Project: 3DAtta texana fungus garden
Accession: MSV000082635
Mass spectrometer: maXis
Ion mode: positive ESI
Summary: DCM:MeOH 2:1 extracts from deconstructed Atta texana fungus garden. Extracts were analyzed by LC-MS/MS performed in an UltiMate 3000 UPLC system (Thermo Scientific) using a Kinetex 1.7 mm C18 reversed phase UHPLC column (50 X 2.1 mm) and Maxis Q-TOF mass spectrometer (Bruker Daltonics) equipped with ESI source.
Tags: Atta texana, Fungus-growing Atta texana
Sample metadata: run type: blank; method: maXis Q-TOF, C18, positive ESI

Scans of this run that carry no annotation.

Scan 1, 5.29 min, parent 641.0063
tall (above 50% of base peak): 602.0152. medium (15-50%): 640.9980, 607.3754, 549.1670, 533.8285, 531.1079, 456.0048, 453.3495, 432.9025, 399.1921, 390.1901, 383.0197, 382.0901, 375.2097, 355.1702, 351.2184, 343.1743, 333.9377, 331.1795, 317.1961, 307.0735, 283.0692, 255.1787, 255.1191, 249.1889, 249.1075, 216.1226, 197.0965, 191.1395, 183.1029, 163.1453, 161.0122, 157.0982, 153.0580, 133.0639, 109.0653.

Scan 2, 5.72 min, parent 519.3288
tall (above 50% of base peak): 184.0725. medium (15-50%): 123.0816. short (below 15%): 519.3290, 469.2898, 443.2997, 419.2362, 410.2041, 401.2321, 367.2095, 357.2015, 332.1140, 319.1937, 311.1914, 282.1007, 277.1658, 262.0428, 251.1277, 249.1376, 247.0915, 225.1421, 225.1155, 223.0973, 194.0633, 189.1655, 183.8990, 182.0872, 182.0620, 179.1018, 174.0892, 174.0707, 169.0798, 165.0414, 164.9307, 163.0684, 137.0592, 123.1159.

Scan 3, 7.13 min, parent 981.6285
tall (above 50% of base peak): 981.6329. medium (15-50%): 979.6049, 563.3691, 529.3183, 509.3302, 429.2590, 427.2548, 413.2639, 411.2642, 395.2564, 377.1932, 355.2216, 345.2033, 275.1638, 259.1727, 245.1543, 175.0719. short (below 15%): 978.6104, 848.5319, 581.3714, 559.3718, 527.2970, 513.3209, 381.2546, 359.2102, 347.1771, 343.1794, 341.2055, 329.2084, 309.1871, 261.1480, 260.1305, 229.1169, 191.1085, 191.0714, 149.0906.

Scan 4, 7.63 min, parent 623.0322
tall (above 50% of base peak): 623.0331, 540.0057. medium (15-50%): 558.0175, 477.9889, 475.9948, 455.9871, 393.9709. short (below 15%): 602.0245, 541.0057, 494.0036, 478.9871, 457.9842, 415.9733, 413.9784, 395.9666, 373.9623, 353.9532, 351.9602, 331.9532, 329.9590, 311.9472, 292.9218, 290.9266, 289.9417, 287.9500, 274.9266.

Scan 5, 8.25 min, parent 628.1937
tall (above 50% of base peak): 355.0701, 299.0620, 223.0615. medium (15-50%): 359.0258, 357.0705, 356.0721, 285.0091, 267.0006, 225.0407, 224.0671, 167.0555. short (below 15%): 624.5349, 430.0915, 429.0858, 373.0770, 372.1046, 371.0973, 360.0268, 358.0664, 341.0206, 305.0141, 303.0162, 301.0578, 300.0690, 298.0887, 286.0180, 281.0499, 268.9630, 268.0052, 235.1633, 227.0363, 226.0474, 213.1671, 207.0296, 173.1277, 149.0499.

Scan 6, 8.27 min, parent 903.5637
tall (above 50% of base peak): 903.5607, 625.2653. medium (15-50%): 885.5527, 626.2685, 607.2551, 565.2431, 538.2563, 537.2471. short (below 15%): 887.5482, 886.5563, 800.5547, 799.5428, 627.2731, 624.2578, 608.2629, 606.2415, 582.2762, 581.2720, 567.2542, 566.2500, 547.2322, 540.2592, 539.2565, 522.2606, 521.2540, 504.2463, 503.2440, 305.9819.

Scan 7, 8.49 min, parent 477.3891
tall (above 50% of base peak): 477.3916. short (below 15%): 475.4039, 475.3705, 460.3817, 459.3833, 459.3425, 441.3597, 431.3549, 419.3385, 411.3404, 377.0977, 333.3108, 332.3080, 299.0618, 277.1391, 275.1004, 256.0506, 233.1466, 231.1569, 221.1563, 187.1510, 175.1125, 172.0174, 169.0463, 167.0686, 165.0624, 155.0873, 151.0668, 149.0949, 139.0778, 134.1028, 132.0860, 121.1006, 107.0774, 99.0426, 97.0636.

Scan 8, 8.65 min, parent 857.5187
tall (above 50% of base peak): 283.0180. medium (15-50%): 857.5101, 576.5051, 575.4968, 105.0713. short (below 15%): 855.6197, 855.5420, 854.6089, 675.5054, 599.4870, 597.4879, 578.5147, 577.5167, 548.4086, 471.2825, 399.3099, 373.3091, 369.2375, 355.0714, 293.2883, 265.0100, 251.1216, 221.1845, 219.1360, 201.1665, 193.1005, 191.1813, 177.0495, 175.1503, 173.1294, 167.1066, 163.1493, 159.1146, 145.0623, 139.0730, 109.0989.

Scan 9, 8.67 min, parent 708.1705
tall (above 50% of base peak): 708.1709, 357.0674. medium (15-50%): 431.0846, 362.0292, 361.0263, 360.0263, 359.0675, 359.0252, 358.0667, 356.0697, 355.0706, 301.0597, 300.0627, 299.0629, 287.0066, 285.0079, 225.0584, 224.0630, 223.0617. short (below 15%): 432.0871, 430.0863, 375.0803, 374.0980, 373.0976, 372.1044, 343.0154, 342.0168, 305.0170, 302.0611, 298.0807, 286.0097, 283.0469, 268.9940, 227.0407, 226.0504, 167.0557.

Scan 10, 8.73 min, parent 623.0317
tall (above 50% of base peak): 623.0329, 540.0052. medium (15-50%): 558.0154, 477.9887, 475.9970, 393.9688. short (below 15%): 541.0149, 496.0030, 478.9869, 457.9882, 455.9878, 415.9734, 413.9770, 395.9657, 373.9637, 353.9556, 351.9584, 331.9548, 329.9544, 311.9474, 309.9547, 290.0040, 289.9435, 287.9455, 269.9354, 245.9320.

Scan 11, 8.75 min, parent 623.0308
tall (above 50% of base peak): 623.0295, 540.0044. medium (15-50%): 558.0161, 477.9879, 475.9908, 455.9871, 415.9727, 393.9705. short (below 15%): 559.0195, 541.0101, 478.9838, 457.9828, 413.9789, 395.9645, 373.9660, 353.9512, 352.9444, 351.9588, 332.9438, 331.9553, 329.9545, 311.9449, 309.9504, 291.9342, 290.9249, 289.9434, 287.9470, 269.9337, 125.9888.

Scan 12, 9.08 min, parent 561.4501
tall (above 50% of base peak): 561.4512. short (below 15%): 559.4224, 559.3720, 544.4222, 543.4827, 524.3910, 505.1773, 467.3669, 381.2372, 375.2159, 338.7017, 313.1916, 298.3415, 297.1007, 283.1418, 259.1329, 257.1593, 253.8791, 252.2648, 251.1097, 245.1336, 232.1353, 215.1733, 205.1246, 189.1642, 189.0629, 180.1051, 168.1090, 165.0855, 160.0113, 151.1158, 145.1015, 119.0859, 112.1225, 108.0818, 107.0879.

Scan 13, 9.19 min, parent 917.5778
tall (above 50% of base peak): 917.5806, 639.2779, 552.2678, 551.2629. medium (15-50%): 640.2809, 553.2720. short (below 15%): 885.5304, 832.5875, 831.5859, 830.5759, 641.3019, 637.2675, 636.2946, 609.2719, 608.2599, 607.2495, 606.2471, 591.2710, 580.2598, 579.2565, 554.2772, 551.3562, 519.2346, 133.0952.

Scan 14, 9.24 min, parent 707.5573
tall (above 50% of base peak): 689.5498. medium (15-50%): 707.5659, 691.5450, 690.5479, 672.5278, 671.5307, 462.3465, 461.3389, 189.1628, 133.0981. short (below 15%): 705.5588, 705.4991, 705.4205, 704.5582, 663.4775, 645.4955, 608.4081, 607.3979, 589.5229, 479.3439, 453.3244, 431.2067, 411.3751, 397.3931, 365.2851, 299.0586, 275.1974, 251.1244, 223.1624, 203.1393, 181.1006, 175.1068, 174.1330, 165.0887, 125.0650, 95.0487.

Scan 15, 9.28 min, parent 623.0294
tall (above 50% of base peak): 623.0307, 540.0065. medium (15-50%): 558.0134, 477.9895, 475.9962, 415.9723, 393.9654. short (below 15%): 621.4252, 602.0206, 541.0090, 478.9797, 456.9902, 455.9817, 416.9559, 413.9777, 355.0618, 353.9497, 352.9319, 352.0289, 351.9592, 331.9485, 311.9483, 299.0613, 292.9404, 291.9377, 289.9477, 287.9483, 270.9825, 269.9364, 267.9352, 248.9874, 206.9679, 204.9747, 144.0073.

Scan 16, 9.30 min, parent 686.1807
tall (above 50% of base peak): 666.6412, 355.0685, 282.2777. medium (15-50%): 667.6438, 648.6309, 357.0654, 356.0673, 300.2909, 300.0627, 299.0649, 285.0080, 265.2504, 264.2664, 225.0398, 223.0660. short (below 15%): 684.6485, 649.6575, 630.6146, 575.5096, 429.0745, 425.3408, 397.3869, 384.3879, 359.0232, 318.2991, 301.2943, 301.0519, 297.0838, 283.2847, 281.0483, 266.9957, 266.2669, 253.2661, 189.0865, 181.1184, 121.1009.

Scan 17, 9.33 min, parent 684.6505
tall (above 50% of base peak): 666.6408, 282.2783. medium (15-50%): 667.6445, 355.0713, 300.2900, 299.0630, 283.2766, 265.2651, 264.2671, 223.0640. short (below 15%): 681.4935, 681.2775, 668.6487, 650.6213, 649.6379, 648.6367, 541.4141, 429.0872, 426.3880, 384.3740, 371.1031, 356.0720, 328.3196, 318.2976, 301.2899, 283.0313, 270.2747, 252.2710, 225.0446, 217.1626, 207.0321, 199.1475, 151.1515, 149.0953, 135.1155, 121.1024.

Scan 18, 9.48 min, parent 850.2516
tall (above 50% of base peak): 359.0275, 355.0696. medium (15-50%): 429.0894, 371.1000, 357.0651, 356.0704, 299.0593, 285.0079, 223.0652. short (below 15%): 781.5536, 576.5061, 575.5057, 447.1231, 445.1209, 431.0873, 430.0900, 415.0324, 374.0920, 373.0872, 372.1009, 361.0279, 360.0299, 358.0652, 342.9940, 341.0172, 303.0209, 300.0645, 297.0850, 286.0107, 281.0512, 268.9761, 266.9975, 226.0380, 225.0428, 221.0846, 167.0554.

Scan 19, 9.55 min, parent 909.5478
tall (above 50% of base peak): 909.5530, 631.2513. medium (15-50%): 632.2516. short (below 15%): 907.7104, 905.7011, 721.5511, 633.2518, 629.2578, 626.3082, 615.2360, 613.2465, 599.2268, 588.2667, 587.2573, 582.2241, 581.2100, 557.2290, 556.2381, 555.2360, 540.3212, 391.1806, 250.1490, 215.1324, 189.0908, 180.1061, 173.0949, 166.0882, 160.1191, 149.1297, 147.1144, 121.1004, 105.0727.

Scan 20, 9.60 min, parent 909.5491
tall (above 50% of base peak): 909.5477, 631.2522. medium (15-50%): 632.2546. short (below 15%): 633.2620, 613.2467, 600.2328, 599.2222, 588.2669, 587.2672, 582.2106, 581.2144, 572.2325, 571.2439, 556.2356, 555.2332, 541.2449, 537.2377.

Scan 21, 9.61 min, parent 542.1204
tall (above 50% of base peak): 542.1213, 301.0578. medium (15-50%): 302.0582, 300.0616, 299.0715, 283.0525, 169.0511, 167.0513, 150.0441. short (below 15%): 540.4172, 507.1074, 419.0427, 418.0359, 417.0204, 416.0453, 363.0165, 362.0282, 361.0328, 347.9702, 346.9695, 345.9738, 344.9787, 343.2585, 303.0582, 284.0465, 282.0493, 281.0588, 242.0918, 239.1010, 229.0386, 227.0394, 223.0591, 189.1285, 168.0603, 151.0448, 105.0804.

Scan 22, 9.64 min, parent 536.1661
tall (above 50% of base peak): 299.0601. medium (15-50%): 415.0383, 344.9755, 326.9682, 300.0631, 281.0528, 167.0532. short (below 15%): 461.2541, 373.0997, 360.0396, 359.0371, 356.0869, 345.9796, 335.1476, 327.9669, 309.1052, 301.0652, 284.0315, 282.2817, 282.0472, 281.2866, 280.9672, 251.1292, 239.0912, 225.0437, 223.0573, 222.0740, 213.0439, 169.0494, 168.0547, 165.0583, 151.1049, 149.0411, 147.1190, 147.0820, 117.0691.

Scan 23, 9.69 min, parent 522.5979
tall (above 50% of base peak): 522.5990. short (below 15%): 520.4345, 520.3395, 519.4319, 519.3622, 519.3307, 503.2795, 487.5073, 478.2234, 473.2778, 405.2316, 360.9964, 349.1875, 315.1165, 270.3112, 262.1333, 234.1182, 231.1705, 223.0590, 192.0228, 189.1239, 177.0892, 175.1454, 168.0684, 153.0903, 144.0897, 135.0876, 134.1010.

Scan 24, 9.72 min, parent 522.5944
tall (above 50% of base peak): 522.6000. short (below 15%): 520.5032, 509.4034, 505.2394, 501.3190, 473.3755, 390.2030, 372.8520, 339.1406, 309.1646, 298.3432, 270.3118, 265.1493, 217.0857, 186.0763, 184.0488, 165.0639, 157.1035.

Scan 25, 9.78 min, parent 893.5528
tall (above 50% of base peak): 539.2426. medium (15-50%): 893.5518, 615.2544, 540.2484. short (below 15%): 890.5647, 889.5661, 772.6629, 739.4547, 618.2639, 617.2546, 616.2562, 614.2416, 612.2896, 611.2758, 610.2873, 609.2695, 592.2718, 583.2261, 555.2333, 541.2539, 540.9565, 484.3463, 448.2434, 411.2660, 331.2898, 293.1448, 283.0321, 203.1422, 173.0955, 151.1124, 150.1321, 143.1011, 132.1021, 110.1057, 109.0994, 107.0880.

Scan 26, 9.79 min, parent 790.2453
tall (above 50% of base peak): 355.0676, 237.0803. medium (15-50%): 787.6942, 429.0952, 371.0973, 359.0295, 356.0723, 299.0648, 281.0515, 238.0812, 167.0543. short (below 15%): 788.6772, 788.6448, 786.6471, 509.3141, 505.1066, 445.1137, 430.0737, 420.9915, 415.0425, 373.0795, 360.0287, 357.0672, 341.0186, 301.0590, 297.0735, 286.0108, 285.0030, 239.1010, 225.0442, 224.1642, 223.0641, 149.0446, 147.1135, 147.0652, 126.0976.

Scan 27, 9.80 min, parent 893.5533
tall (above 50% of base peak): 539.2416. medium (15-50%): 893.5540, 615.2543, 540.2431. short (below 15%): 617.2651, 616.2586, 583.2236, 555.2336, 542.2343, 541.2499, 203.1775.

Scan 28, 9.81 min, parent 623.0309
tall (above 50% of base peak): 623.0310, 540.0066. medium (15-50%): 558.0159, 477.9975, 475.9904, 455.9843, 415.9890, 393.9703, 392.9841, 352.9387, 336.9462, 289.9428. short (below 15%): 621.4340, 541.0220, 478.2740, 457.9887, 451.3568, 433.9848, 413.9778, 411.3632, 398.9680, 376.9910, 331.9569, 325.2729, 312.9441, 301.2899, 292.9332, 248.9858, 248.0025, 247.9314, 245.9342, 224.1526, 213.1557, 206.9746, 162.0316, 138.0529.

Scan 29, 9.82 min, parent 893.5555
tall (above 50% of base peak): 539.2408. medium (15-50%): 893.5540, 615.2552, 540.2468. short (below 15%): 616.2617, 614.2483, 584.2356, 583.2300, 541.2468.

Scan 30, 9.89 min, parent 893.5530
tall (above 50% of base peak): 539.2421. medium (15-50%): 893.5562, 615.2584, 540.2441. short (below 15%): 617.2676, 616.2617, 614.2504, 583.2307, 541.2490, 538.2346.

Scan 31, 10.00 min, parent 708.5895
tall (above 50% of base peak): 377.3181. medium (15-50%): 378.3247, 157.1013. short (below 15%): 706.4611, 454.3380, 429.3696, 427.3582, 396.2875, 393.3199, 379.3141, 378.3959, 359.2153, 317.2068, 317.1701, 309.1588, 251.1809, 242.2892, 229.0129, 225.1572, 215.1443, 211.1591, 209.1324, 205.1542, 203.1266, 185.1312, 185.0867, 171.1236, 167.0707, 159.1155, 155.0818, 147.1159, 136.0885, 135.1182, 129.0645, 124.0821, 105.0788.

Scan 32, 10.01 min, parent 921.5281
tall (above 50% of base peak): 625.2195. medium (15-50%): 643.2310, 627.2234, 626.2215, 355.0710. short (below 15%): 921.5242, 919.5438, 906.5289, 905.5153, 904.4993, 903.5208, 902.5565, 646.2233, 645.2261, 644.2382, 642.2240, 639.3772, 628.2199, 625.1533, 595.1952, 593.1838, 591.2426, 585.2159, 583.2120, 565.1996, 555.4255, 430.0804, 429.0932, 371.0932, 369.1730, 359.0300, 335.1821, 299.0613, 215.1486, 145.1014, 95.0489.

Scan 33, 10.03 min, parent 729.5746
tall (above 50% of base peak): 729.5782, 333.2044. medium (15-50%): 727.5541, 335.2256, 147.1168. short (below 15%): 726.6394, 726.5598, 726.4786, 679.5671, 589.5291, 517.3699, 499.3905, 430.2736, 407.3351, 397.3795, 334.2150, 331.1826, 306.2059, 305.3223, 296.2115, 293.2241, 291.1559, 291.1126, 275.1583, 261.1741, 208.1427, 203.1771, 185.1327, 184.0660, 177.1193, 159.1131, 153.0885, 143.1097, 124.1192, 109.1029, 95.0865.

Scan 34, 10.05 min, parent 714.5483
tall (above 50% of base peak): 433.3086. medium (15-50%): 714.5566, 434.3113, 317.1993. short (below 15%): 712.4786, 711.6135, 711.5760, 695.5410, 644.4255, 576.5261, 575.5115, 474.3553, 461.2065, 443.3906, 437.2023, 406.3611, 380.3293, 334.2025, 318.1888, 275.1921, 263.2423, 237.2216, 234.1956, 231.2075, 217.1570, 205.1955, 203.1114, 188.1089, 183.1130, 179.1794, 173.0964, 165.0839, 157.0972, 153.0910, 149.1336, 121.1059.

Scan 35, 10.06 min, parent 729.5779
tall (above 50% of base peak): 729.5787, 333.2046. short (below 15%): 727.6497, 726.6760, 660.5743, 589.5200, 483.1649, 441.3664, 422.3383, 399.3864, 384.3731, 375.2784, 363.2704, 350.2385, 341.2455, 335.2177, 334.2108, 332.1940, 331.1828, 321.2389, 319.2300, 309.1234, 264.1775, 257.2201, 254.2104, 235.1686, 189.1609, 184.0722, 175.1466, 161.0971, 151.0730, 148.0685, 147.1188, 146.1010, 137.1208, 133.1003.

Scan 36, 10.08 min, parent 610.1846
tall (above 50% of base peak): 355.0699. medium (15-50%): 356.0722, 299.0616, 285.0088, 281.0492, 239.0946, 221.0847, 167.0554. short (below 15%): 489.0500, 420.9921, 420.0001, 418.9930, 418.0284, 415.0406, 401.9853, 400.9843, 374.0767, 373.0723, 357.0683, 344.9765, 327.9619, 305.0189, 304.0240, 303.0184, 301.0620, 300.0602, 286.0093, 282.0498, 268.9763, 268.0015, 266.9987, 240.0943, 227.0333, 225.0407, 168.0542, 117.0721.

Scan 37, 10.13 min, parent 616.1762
tall (above 50% of base peak): 358.0671, 357.0680, 356.0695, 301.0587, 300.0644, 287.0044, 240.0964, 239.0951. medium (15-50%): 422.9924, 421.9957, 420.9930, 403.9822, 402.9806, 359.0669, 355.0719, 346.9730, 305.0143, 302.0599, 299.0599, 289.0057, 288.0068, 286.0108, 285.0099, 268.9969, 242.0942, 241.0921, 222.0827, 221.0856, 169.0540, 168.0568, 167.0568. short (below 15%): 419.9939, 418.0356, 283.0474, 282.0508, 149.0466.

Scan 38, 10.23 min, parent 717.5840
tall (above 50% of base peak): 717.5820. medium (15-50%): 681.5893, 462.3466, 461.3390, 406.3559, 405.3401. short (below 15%): 715.6907, 715.6203, 715.4217, 685.4611, 647.4556, 577.5327, 576.5010, 557.3190, 461.1965, 438.1630, 424.3694, 423.3613, 418.2885, 404.2318, 323.1664, 301.2918, 292.1765, 265.0427, 255.2126, 219.2070, 217.1337, 213.1615, 204.1768, 202.0939, 198.1295, 190.1702, 177.1621, 127.0778, 124.9401, 111.1141.

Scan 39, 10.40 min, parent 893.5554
tall (above 50% of base peak): 539.2404. medium (15-50%): 893.5534, 616.2540, 615.2558, 540.2427. short (below 15%): 891.7137, 890.7501, 617.2628, 614.2510, 583.2195, 556.2407, 555.2299, 541.2592, 539.4207, 538.2271, 347.1916, 289.0582, 213.1233, 173.1313.

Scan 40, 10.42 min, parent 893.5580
tall (above 50% of base peak): 893.5530, 539.2413. medium (15-50%): 616.2584, 615.2579, 540.2432. short (below 15%): 617.2700, 614.2828, 614.2418, 584.2331, 583.2344, 555.2399, 541.2442, 538.2410.
